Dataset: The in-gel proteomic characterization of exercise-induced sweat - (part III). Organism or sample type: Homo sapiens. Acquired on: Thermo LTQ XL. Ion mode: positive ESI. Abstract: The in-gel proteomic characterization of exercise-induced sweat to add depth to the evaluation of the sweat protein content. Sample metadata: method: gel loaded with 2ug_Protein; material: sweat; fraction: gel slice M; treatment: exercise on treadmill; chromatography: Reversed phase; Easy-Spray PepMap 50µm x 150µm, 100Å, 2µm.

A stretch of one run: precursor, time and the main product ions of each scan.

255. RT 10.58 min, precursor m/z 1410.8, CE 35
# ProductMz|Abundance
951.5|10
963.0|8
993.0|20
1178.3|9
1203.1|11
1221.7|21
1222.9|35
1239.4|21
1256.9|13
1260.1|9
1275.1|19
1277.9|14
1278.8|41
1295.4|34
1296.5|99
1306.4|13
1313.7|26
1314.8|21
1316.9|100
1326.6|13
1334.9|9
1338.6|11
1363.6|24
1364.7|38
1377.7|9
1378.6|9
1391.7|19
1393.0|13

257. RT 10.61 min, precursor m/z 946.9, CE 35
# ProductMz|Abundance
615.4|20
687.0|11
718.4|11
719.4|8
737.2|17
738.8|27
776.5|14
786.7|14
794.0|6
814.7|58
815.4|51
822.6|29
831.9|7
832.9|79
833.5|23
852.9|100
869.7|24
870.7|19
871.6|57
875.6|61
880.4|11
889.8|49
912.9|42
918.0|17
928.1|46
929.1|92
938.7|13
946.7|58

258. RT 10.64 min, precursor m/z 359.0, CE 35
# ProductMz|Abundance
217.2|1
265.1|1
268.1|10
269.1|20
270.0|26
271.1|10
275.3|2
286.0|3
287.0|2
287.9|7
289.3|1
327.0|9
329.1|1
338.2|1
341.1|100
342.1|2
343.1|5
344.7|1
359.2|1

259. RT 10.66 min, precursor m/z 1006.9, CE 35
# ProductMz|Abundance
693.0|2
727.0|3
744.9|2
777.9|3
779.1|4
815.3|2
816.9|3
818.8|13
824.7|2
870.3|2
891.9|7
892.9|100
893.8|16
895.8|3
911.5|2
912.9|23
915.2|1
930.7|4
939.9|2
949.2|6
961.0|7
974.7|3
987.1|7
988.1|14
988.9|20
989.7|4
997.5|5
1006.8|7

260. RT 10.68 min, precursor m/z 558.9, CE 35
# ProductMz|Abundance
351.0|2
371.1|1
443.8|1
445.0|30
462.9|10
465.0|100
540.9|2
549.9|1

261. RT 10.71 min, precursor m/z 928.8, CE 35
# ProductMz|Abundance
700.3|2
748.3|2
762.8|2
796.1|5
796.9|4
813.2|2
813.9|15
814.9|38
816.6|5
833.2|3
834.1|9
835.0|25
838.5|1
852.2|2
853.0|3
862.0|5
862.8|1
871.3|2
872.1|2
882.1|1
892.0|3
893.0|4
910.1|16
910.8|100
911.8|17
918.0|3
919.2|3
928.6|28

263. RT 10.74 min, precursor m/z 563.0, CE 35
# ProductMz|Abundance
545.1|100
563.0|4

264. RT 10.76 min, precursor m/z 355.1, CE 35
# ProductMz|Abundance
267.0|100
269.1|2
284.9|16
335.0|1
337.0|20
338.4|1
339.2|4
355.1|3

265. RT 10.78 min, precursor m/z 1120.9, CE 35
# ProductMz|Abundance
732.9|3
779.3|6
839.9|6
841.2|4
865.0|7
878.2|12
892.9|9
893.8|4
932.7|28
950.0|3
955.0|5
994.9|3
1000.6|7
1006.8|91
1007.4|13
1009.1|5
1010.7|3
1015.9|9
1026.7|100
1027.4|9
1029.0|4
1048.9|3
1055.5|6
1063.9|33
1076.0|6
1089.8|4
1101.7|9
1103.1|46

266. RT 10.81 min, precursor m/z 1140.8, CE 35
# ProductMz|Abundance
787.1|15
910.1|19
912.1|17
952.2|12
969.0|11
973.8|16
990.5|23
991.2|18
992.9|10
1004.9|36
1007.7|11
1008.5|10
1009.4|16
1010.1|14
1010.8|16
1026.4|77
1027.2|26
1028.7|21
1046.9|100
1064.5|25
1074.1|20
1082.8|21
1083.9|40
1086.5|37
1093.8|69
1120.0|17
1122.8|12
1123.6|16

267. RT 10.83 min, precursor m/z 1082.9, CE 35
# ProductMz|Abundance
727.9|15
783.0|9
800.5|6
853.2|29
854.0|52
854.8|11
855.6|5
870.8|8
875.3|8
877.2|10
917.1|13
955.1|7
961.3|11
967.0|35
967.9|80
968.7|100
987.6|10
988.8|57
1006.4|11
1010.3|7
1023.7|10
1025.3|5
1026.1|12
1034.8|7
1047.2|5
1062.3|7
1064.2|12
1064.9|14

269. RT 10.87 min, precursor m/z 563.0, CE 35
# ProductMz|Abundance
293.1|1
545.0|100
562.9|6

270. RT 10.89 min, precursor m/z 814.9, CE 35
# ProductMz|Abundance
513.1|2
607.1|17
627.1|2
701.0|62
721.0|100

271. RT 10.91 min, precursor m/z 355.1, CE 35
# ProductMz|Abundance
206.9|1
267.0|100
269.1|2
284.9|16
335.2|1
337.0|21
338.1|1
339.2|4
355.0|4

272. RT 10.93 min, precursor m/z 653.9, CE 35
# ProductMz|Abundance
269.3|3
341.5|4
417.3|7
470.0|10
475.1|4
504.4|3
512.1|5
521.2|5
523.2|8
539.2|28
540.0|10
554.9|5
559.3|19
561.4|3
564.5|3
583.2|5
596.0|26
597.0|10
606.8|8
607.8|9
610.0|19
617.1|8
624.1|9
626.2|16
635.1|100
636.2|36
645.1|17
654.0|6

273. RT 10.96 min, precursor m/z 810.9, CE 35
# ProductMz|Abundance
622.2|2
678.0|2
688.2|3
696.0|8
696.9|8
698.2|3
699.0|2
716.1|2
717.1|14
725.2|1
734.5|1
736.1|2
744.4|10
752.9|6
753.5|7
754.2|1
773.0|3
775.0|4
792.1|67
792.9|100
793.8|9
810.7|19

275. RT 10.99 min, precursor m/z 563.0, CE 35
# ProductMz|Abundance
545.1|100
563.0|5

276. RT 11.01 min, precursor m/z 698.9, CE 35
# ProductMz|Abundance
585.0|100
586.8|1
603.0|3
604.3|10
605.0|29
622.6|2
679.2|1
679.9|1
681.0|7
698.6|1

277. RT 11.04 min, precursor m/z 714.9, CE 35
# ProductMz|Abundance
507.1|2
601.0|100
618.1|2
619.0|1
621.0|13

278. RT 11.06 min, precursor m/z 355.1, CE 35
# ProductMz|Abundance
267.0|100
269.1|2
285.0|17
335.1|1
337.0|21
339.2|4
355.1|4

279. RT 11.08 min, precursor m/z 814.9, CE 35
# ProductMz|Abundance
513.1|2
607.0|17
627.0|3
701.0|59
721.0|100

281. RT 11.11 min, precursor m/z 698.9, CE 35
# ProductMz|Abundance
585.0|100
603.0|3
604.2|8
605.0|20
622.8|1
680.2|2
681.0|8

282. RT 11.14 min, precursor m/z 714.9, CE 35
# ProductMz|Abundance
507.0|2
601.0|100
617.2|1
618.4|3
620.4|1
621.1|11

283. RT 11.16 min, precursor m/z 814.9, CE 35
# ProductMz|Abundance
513.1|2
607.0|19
627.0|2
701.0|63
721.0|100

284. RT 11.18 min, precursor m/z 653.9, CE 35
# ProductMz|Abundance
428.7|16
493.0|10
505.2|8
511.9|21
522.6|7
526.2|15
536.8|8
538.9|87
539.8|29
540.8|8
546.1|13
549.1|20
550.3|31
555.3|19
559.2|43
559.9|19
578.7|7
582.2|25
594.8|15
595.5|12
596.5|11
599.6|11
605.8|13
615.4|9
617.6|16
634.9|100
636.1|36
636.7|18

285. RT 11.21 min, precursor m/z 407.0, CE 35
# ProductMz|Abundance
293.1|100
389.0|6

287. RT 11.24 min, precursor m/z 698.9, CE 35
# ProductMz|Abundance
585.0|100
587.0|2
603.0|3
604.2|10
605.0|22
622.0|2
622.9|1
680.9|7

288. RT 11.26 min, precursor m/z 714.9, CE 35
# ProductMz|Abundance
507.1|1
601.0|100
617.2|1
618.1|2
620.9|13

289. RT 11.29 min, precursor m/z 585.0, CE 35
# ProductMz|Abundance
293.1|2
355.1|4
377.1|15
395.1|3
449.1|31
453.1|2
471.1|66
473.1|2
478.2|2
488.4|2
489.0|15
491.0|33
508.7|1
549.0|3
550.1|1
567.1|100
568.1|13
585.1|4

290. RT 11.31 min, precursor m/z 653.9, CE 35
# ProductMz|Abundance
403.3|8
415.5|10
464.9|14
482.1|6
486.0|7
522.7|13
538.9|7
540.0|14
546.1|11
549.4|32
557.0|7
558.7|13
559.5|47
560.2|7
562.1|22
575.5|9
581.4|10
596.7|14
597.6|19
617.6|7
620.0|6
626.0|7
627.2|12
635.1|100
636.3|36
642.2|11
644.0|17
645.1|25

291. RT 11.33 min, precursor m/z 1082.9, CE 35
# ProductMz|Abundance
851.8|4
853.1|9
854.1|49
855.0|39
873.8|10
875.2|5
896.7|5
899.3|5
917.1|8
945.8|4
949.6|8
966.8|5
967.9|100
969.0|58
987.0|4
989.1|39
999.3|5
1006.1|2
1007.4|3
1017.5|14
1025.8|32
1050.6|4
1052.2|13
1063.6|7
1064.7|14
1080.6|8

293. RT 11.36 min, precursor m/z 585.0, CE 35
# ProductMz|Abundance
293.2|1
355.1|5
377.1|15
395.1|3
449.0|29
453.1|3
471.0|64
473.1|2
478.2|2
489.0|16
491.0|33
508.9|1
549.2|3
567.1|100
568.1|11
585.0|4

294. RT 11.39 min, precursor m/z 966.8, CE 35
# ProductMz|Abundance
631.5|2
686.2|2
737.5|3
738.3|2
758.3|2
761.2|3
779.0|12
780.3|2
795.3|2
815.3|4
832.9|2
833.9|3
834.8|15
836.8|9
851.2|3
852.0|31
853.0|16
854.6|5
855.3|2
872.9|100
900.1|2
904.9|4
919.7|4
922.0|2
930.9|6
946.8|2
948.1|5
949.0|18

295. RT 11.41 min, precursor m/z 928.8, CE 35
# ProductMz|Abundance
758.1|1
798.3|1
813.9|3
815.0|10
817.9|1
833.8|4
834.9|9
844.2|1
852.6|2
862.1|1
863.1|1
892.9|1
909.0|1
910.8|100
911.9|11
928.5|20

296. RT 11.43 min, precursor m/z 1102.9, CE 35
# ProductMz|Abundance
777.0|7
822.8|7
835.5|6
838.6|12
860.8|5
878.4|8
915.0|14
916.8|7
918.5|5
924.6|13
950.8|14
970.7|18
979.7|26
987.8|19
989.0|71
1004.7|10
1007.5|5
1008.7|100
1010.8|7
1025.8|13
1027.0|6
1027.9|21
1050.5|9
1054.9|23
1056.2|39
1085.1|30
1085.8|5
1102.7|16

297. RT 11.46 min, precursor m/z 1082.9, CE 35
# ProductMz|Abundance
853.0|19
853.9|33
854.8|28
860.1|2
868.5|4
871.8|8
877.0|7
894.8|2
913.0|10
950.1|6
967.8|100
969.0|49
978.1|7
987.4|4
988.8|37
1008.5|5
1010.6|7
1013.1|3
1016.5|7
1025.5|2
1037.0|2
1054.8|14
1057.6|2
1064.2|4
1064.9|21
1080.9|4

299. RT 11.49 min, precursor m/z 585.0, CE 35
# ProductMz|Abundance
293.0|2
355.1|5
377.1|14
395.0|4
449.1|34
453.0|3
471.0|74
473.0|2
478.0|1
489.0|19
491.0|35
549.2|3
550.1|1
567.0|100
568.2|11
585.1|4

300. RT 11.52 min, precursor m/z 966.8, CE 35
# ProductMz|Abundance
664.5|4
734.2|2
738.3|3
741.3|2
743.3|6
760.8|5
778.7|8
811.5|2
816.6|3
817.2|4
834.9|19
844.1|3
851.3|3
852.1|60
853.0|16
855.0|11
864.1|3
872.4|42
873.0|100
886.0|3
890.3|3
900.0|6
918.9|11
930.1|16
930.8|7
937.1|4
944.6|3
948.9|46

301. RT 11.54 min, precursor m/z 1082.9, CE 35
# ProductMz|Abundance
785.1|6
852.8|13
854.0|100
854.9|24
858.7|7
872.1|12
874.5|13
879.0|6
902.9|6
911.6|7
917.0|4
941.6|11
967.8|54
968.9|48
969.9|8
988.0|39
989.1|41
1007.1|8
1007.8|7
1026.3|23
1036.1|15
1037.6|11
1046.0|9
1046.6|4
1056.9|8
1062.4|10
1064.0|16
1065.0|15

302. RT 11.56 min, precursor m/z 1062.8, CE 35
# ProductMz|Abundance
635.1|1
778.1|1
833.3|4
836.6|8
854.5|4
874.4|10
875.1|21
877.2|1
884.6|5
896.6|2
927.1|3
930.3|3
930.9|2
935.0|2
947.7|3
948.8|7
967.4|1
968.8|100
986.9|1
1004.5|1
1005.3|6
1016.9|1
1017.6|1
1045.0|4
1054.4|2

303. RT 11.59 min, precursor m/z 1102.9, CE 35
# ProductMz|Abundance
850.9|20
875.0|10
914.6|45
933.4|10
936.7|7
945.7|12
951.0|20
952.8|20
955.1|14
966.2|17
976.6|11
979.1|22
986.2|23
987.8|38
989.0|23
1005.4|16
1006.7|32
1008.3|81
1009.0|100
1025.0|18
1028.5|14
1030.3|7
1036.0|16
1041.5|14
1064.0|16
1085.2|34
1092.7|10
1102.9|6

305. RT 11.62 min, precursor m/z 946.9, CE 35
# ProductMz|Abundance
687.1|6
737.0|7
767.2|4
814.8|66
831.9|7
833.0|71
841.5|8
850.5|2
851.9|9
853.0|100
854.3|4
869.9|6
870.8|13
874.0|8
879.3|17
881.1|7
898.8|4
899.7|2
905.7|11
910.1|10
912.8|3
920.8|5
923.8|8
924.8|8
927.9|14
929.0|31
944.8|11

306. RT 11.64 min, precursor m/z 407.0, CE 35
# ProductMz|Abundance
293.0|100
389.0|5

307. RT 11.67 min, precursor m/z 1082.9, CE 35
# ProductMz|Abundance
853.1|18
853.9|28
855.0|19
871.8|10
873.1|6
885.6|6
895.1|5
913.1|2
922.0|4
936.0|4
946.7|2
965.2|4
967.7|100
968.9|75
988.8|57
989.5|2
1009.9|4
1011.6|3
1023.6|3
1062.9|3
1063.7|8
1064.4|4
1065.2|8
1082.6|5

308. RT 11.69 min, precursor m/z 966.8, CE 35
# ProductMz|Abundance
721.1|4
737.8|8
741.1|13
758.8|5
778.4|3
779.0|6
815.4|7
816.7|8
817.4|11
833.9|3
834.7|10
851.5|14
852.2|36
853.0|35
854.4|15
855.0|13
869.2|4
871.3|5
872.3|26
872.9|100
890.8|6
896.1|4
922.0|3
930.5|12
948.2|7
948.9|21
954.7|7
958.3|2

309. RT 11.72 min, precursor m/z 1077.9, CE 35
# ProductMz|Abundance
610.7|7
631.0|8
702.6|11
724.2|7
788.9|9
798.2|10
818.3|6
870.2|9
891.1|9
911.7|5
927.1|8
946.1|5
963.0|100
964.1|44
980.7|7
983.0|52
984.0|32
1002.0|11
1004.3|10
1011.3|6
1013.7|10
1020.7|9
1021.8|5
1031.0|8
1058.1|12
1059.1|9
1059.9|26
1077.8|13

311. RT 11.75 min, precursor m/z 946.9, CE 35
# ProductMz|Abundance
557.0|6
755.8|9
780.8|5
782.3|22
811.1|4
814.1|19
815.2|100
831.2|27
832.2|29
832.9|98
852.2|17
852.9|25
853.6|6
854.4|6
870.4|4
874.5|3
876.1|11
900.9|8
908.9|8
909.6|4
911.5|8
928.6|65
929.3|4
936.5|14
944.6|11
946.6|7

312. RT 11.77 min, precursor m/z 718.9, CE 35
# ProductMz|Abundance
604.1|4
605.1|11
607.1|5
624.3|1
625.0|4
701.0|100

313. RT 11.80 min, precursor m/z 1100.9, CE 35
# ProductMz|Abundance
581.4|4
633.0|3
760.8|7
874.1|5
874.7|1
877.8|2
889.0|11
893.9|2
905.0|1
915.0|12
966.9|4
970.6|6
971.3|14
987.7|13
988.9|31
990.8|1
1008.6|100
1009.5|3
1018.9|6
1026.7|2
1040.8|5
1067.0|8
1075.3|5
1084.8|16
1093.7|1

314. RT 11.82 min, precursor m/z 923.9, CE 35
# ProductMz|Abundance
608.1|4
643.3|2
662.9|3
694.9|10
715.1|3
737.5|6
765.1|4
787.9|2
791.8|2
800.2|4
808.9|100
810.0|22
825.2|1
826.7|18
827.3|4
829.0|39
829.7|26
830.4|10
835.0|5
845.8|1
848.1|8
857.2|7
866.0|4
867.2|3
877.5|2
888.4|3
905.1|41
906.1|8

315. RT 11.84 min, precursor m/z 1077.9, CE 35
# ProductMz|Abundance
542.5|5
723.5|3
815.5|4
890.9|17
923.0|3
941.2|20
943.8|4
963.0|100
963.9|30
982.9|70
983.9|50
1000.6|19
1003.9|9
1020.0|19
1021.3|5
1030.0|26
1031.7|6
1046.3|2
1050.0|2
1056.5|3
1058.4|17
1059.0|31
1060.6|7
1078.0|14
